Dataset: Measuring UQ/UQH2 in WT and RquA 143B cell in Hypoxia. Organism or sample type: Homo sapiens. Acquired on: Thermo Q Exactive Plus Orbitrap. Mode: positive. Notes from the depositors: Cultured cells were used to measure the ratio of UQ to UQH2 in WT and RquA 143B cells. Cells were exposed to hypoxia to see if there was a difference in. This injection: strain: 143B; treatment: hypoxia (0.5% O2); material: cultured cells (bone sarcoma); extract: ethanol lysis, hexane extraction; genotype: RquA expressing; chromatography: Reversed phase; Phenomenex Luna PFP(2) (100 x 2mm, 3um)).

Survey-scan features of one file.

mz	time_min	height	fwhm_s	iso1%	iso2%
812.610	4.52	9.3e5	1	41	-
686.610	4.52	4.1e5	1	48	-
794.590	4.52	1.0e6	7	-	-
792.586	4.52	9.0e5	2	-	-
810.591	4.52	1.0e6	1	-	-
665.516	4.52	4.5e5	2	-	-
639.497	4.52	3.2e5	2	-	-
793.604	4.53	1.0e6	3	-	-
767.597	4.54	1.3e6	3	-	-
615.637	4.54	2.8e5	2	56	-
610.592	4.55	2.0e5	4	-	-
647.459	4.56	9.9e5	2	47	10
644.597	4.56	2.4e5	3	44	-
692.516	4.56	2.2e5	2	50	14
626.594	4.56	2.2e5	3	-	-
666.577	4.56	2.1e5	2	48	-
627.456	4.58	9.8e5	2	39	10
860.698	4.58	4.4e5	2	62	-
820.634	4.58	3.4e5	1	-	-
838.731	4.58	2.6e5	2	63	-
834.683	4.60	2.7e6	3	54	-
836.700	4.60	4.2e5	1	-	-
813.706	4.61	1.1e6	5	-	-
795.699	4.61	5.3e5	4	-	-
651.553	4.61	2.3e5	2	48	13
924.269	4.61	2.4e5	2	92	85
812.705	4.62	1.9e6	5	-	-
794.698	4.62	9.9e5	4	-	-
623.386	4.63	5.8e5	2	47	8
664.274	4.64	1.9e5	1	-	-
710.517	4.64	6.8e5	4	-	-
664.693	4.64	1.9e5	3	-	-
663.454	4.65	7.6e7	3	46	11
607.391	4.65	2.6e6	2	40	-
701.408	4.65	1.2e6	2	48	17
614.624	4.65	9.7e5	8	40	22
663.222	4.65	5.8e5	2	50	12
628.632	4.65	2.0e5	7	48	-
680.479	4.65	1.3e7	3	48	12
726.460	4.65	8.3e5	2	57	12
685.434	4.65	5.8e6	2	47	11
722.509	4.65	2.4e5	4	48	-
663.154	4.65	2.3e5	2	50	-
708.511	4.65	5.1e6	5	52	-
736.542	4.65	4.3e6	4	50	14
751.525	4.65	3.6e5	4	-	-
836.583	4.65	2.3e5	3	-	-
667.464	4.65	2.0e5	3	-	-
731.489	4.66	5.1e5	3	-	-
750.520	4.66	7.0e5	4	-	-
683.488	4.66	2.8e5	3	17	-
814.714	4.67	2.7e5	2	-	-
815.713	4.70	1.9e5	2	-	-
836.688	4.70	5.9e5	3	43	19
795.620	4.71	2.7e5	2	-	-
810.594	4.71	8.8e5	5	46	-
782.568	4.71	8.3e5	5	-	-
797.616	4.71	5.9e5	4	-	-
798.637	4.71	4.6e5	3	-	-
821.629	4.71	3.6e5	4	-	-
794.696	4.71	3.5e5	3	-	-
780.557	4.71	3.1e5	6	48	-
848.686	4.71	3.1e5	3	-	-
754.551	4.71	2.9e5	5	-	-
767.574	4.71	2.0e5	4	-	-
617.507	4.71	3.8e5	2	45	11
823.638	4.71	2.1e5	4	-	-
818.595	4.71	1.9e5	5	62	-
668.595	4.72	2.0e6	3	47	12
703.575	4.72	2.8e5	3	49	-
646.613	4.72	3.8e6	2	47	13
628.602	4.72	3.6e6	2	47	-
822.635	4.72	4.5e5	4	-	-
870.694	4.72	2.4e5	3	64	22
705.594	4.72	1.8e5	3	-	-
788.615	4.72	5.7e6	3	46	12
774.632	4.72	2.1e6	3	46	-
758.570	4.72	2.0e6	3	49	-
732.555	4.72	1.8e6	3	-	-
744.590	4.72	1.5e6	3	49	-
796.611	4.72	1.2e6	4	-	-
748.618	4.72	1.2e6	3	38	-
814.634	4.72	1.1e6	3	46	-
808.581	4.72	1.1e6	4	50	-
720.588	4.72	1.0e6	3	44	9
784.582	4.72	9.1e5	4	47	-
770.603	4.72	7.5e5	4	48	-
718.574	4.72	6.2e5	3	48	-
763.601	4.72	5.6e5	3	-	-
812.601	4.72	3.6e5	3	-	-
794.595	4.72	3.5e5	4	-	-
802.666	4.72	3.5e5	3	48	-
776.650	4.72	2.9e5	3	-	-
610.593	4.72	2.8e5	7	45	-
800.637	4.72	2.5e5	3	48	-
764.526	4.72	2.3e5	1	-	-
690.537	4.72	2.2e5	3	45	-
692.558	4.72	2.0e5	3	42	-
799.645	4.72	2.0e5	3	-	-
849.695	4.72	1.9e5	4	-	-
864.657	4.72	1.9e5	4	-	-
602.587	4.72	1.7e6	3	42	-
620.598	4.72	1.6e6	3	45	-
772.620	4.72	1.1e6	3	-	-
820.617	4.72	5.6e5	3	-	-
824.654	4.72	2.5e5	4	48	-
642.578	4.74	9.1e5	3	43	10
616.555	4.74	3.6e5	1	-	-
679.584	4.78	2.2e5	2	40	-
656.594	4.81	2.8e5	5	49	-
617.606	4.81	3.0e5	5	-	-
634.614	4.82	7.2e5	5	44	-
616.604	4.82	6.3e5	5	-	-
610.622	4.85	4.6e5	5	41	-
638.657	4.85	2.1e5	5	-	-
608.597	4.86	2.4e5	4	-	-
603.523	4.87	5.3e5	3	38	-
862.724	4.87	2.3e5	7	-	-
820.618	4.88	4.9e5	4	49	-
703.573	4.88	2.2e5	4	-	-
645.541	4.88	1.9e5	2	-	-
647.459	4.89	6.1e6	2	47	12
789.619	4.89	2.0e6	4	28	-
814.630	4.89	9.6e5	4	47	25
749.624	4.89	4.0e5	4	-	-
824.653	4.89	2.1e5	4	53	-
863.703	4.89	2.1e5	9	-	-
813.628	4.89	2.0e5	4	-	-
764.504	4.89	1.9e5	3	-	-
823.632	4.89	1.8e5	4	-	-
774.632	4.89	1.6e6	4	48	-
744.590	4.89	1.2e6	4	46	-
812.601	4.89	5.0e5	5	-	-
798.638	4.89	3.7e5	4	44	55
785.586	4.89	3.7e5	4	-	-
836.602	4.89	3.4e5	5	49	-
802.666	4.89	2.5e5	4	56	-
776.650	4.89	2.5e5	4	-	-
870.695	4.89	1.9e5	4	58	-
690.543	4.89	1.8e5	4	-	-
750.408	4.89	4.6e5	4	55	58
834.601	4.89	2.5e5	4	56	-
794.592	4.89	3.8e5	4	47	-
822.623	4.89	3.2e5	4	-	-
619.528	4.90	2.0e5	2	43	19
636.629	4.90	2.0e5	6	45	-
630.618	4.91	7.2e6	5	46	-
648.629	4.91	7.2e6	5	47	-
670.610	4.91	4.8e6	3	46	12
610.184	4.91	2.8e6	3	57	44
686.585	4.91	2.0e5	3	-	-
674.644	4.92	2.0e5	4	48	11
644.593	4.96	5.2e5	4	43	-
604.604	4.96	2.4e6	4	44	-
622.614	4.96	2.2e6	4	46	-
606.617	5.02	4.1e5	6	39	-
650.644	5.03	2.5e6	4	47	12
662.645	5.05	3.3e5	5	49	14
644.633	5.06	3.0e5	5	49	-
626.628	5.06	2.3e5	15	36	91
610.592	5.06	2.3e5	14	-	-
616.640	5.06	2.2e5	7	33	-
615.622	5.08	2.5e5	1	57	-
624.629	5.08	7.9e5	4	-	-
684.627	5.08	1.9e5	5	45	-
625.632	5.09	3.5e5	4	-	-
618.618	5.10	1.2e6	3	44	14
636.629	5.10	1.1e6	3	45	-
658.609	5.10	7.3e5	3	49	11
600.609	5.15	2.0e5	6	52	-
615.574	5.16	1.1e6	7	-	-
616.575	5.17	4.9e5	5	-	-
638.652	5.17	3.6e5	5	44	30
676.660	5.19	7.7e5	3	50	13
658.650	5.19	6.1e5	4	53	22
698.641	5.19	1.8e5	4	49	-
686.201	5.20	1.3e6	3	-	-
684.203	5.21	2.4e6	3	66	-
687.201	5.21	5.6e5	3	49	-
650.645	5.23	6.4e6	6	48	-
632.634	5.23	6.2e6	6	47	20
672.626	5.24	1.6e6	5	48	11
864.682	5.26	2.5e5	4	64	-
609.642	5.27	1.9e5	3	-	-
635.651	5.28	4.2e5	7	-	-
608.638	5.28	4.0e5	3	-	-
615.623	5.31	2.9e5	6	-	-
652.660	5.40	1.4e6	6	47	12
646.650	5.41	2.8e5	6	-	-
864.724	5.42	4.1e5	5	67	-
664.660	5.42	3.4e5	6	-	-
615.632	5.46	3.3e5	47	63	22
628.632	5.46	1.9e5	31	46	-
636.665	5.60	9.0e5	5	48	12
660.665	5.61	3.9e5	8	48	-
679.679	5.61	2.2e5	7	-	-
678.675	5.62	4.2e5	7	-	-
848.691	5.63	7.6e6	4	65	27
852.708	5.64	1.9e5	5	25	-
870.574	5.74	3.3e5	4	58	27
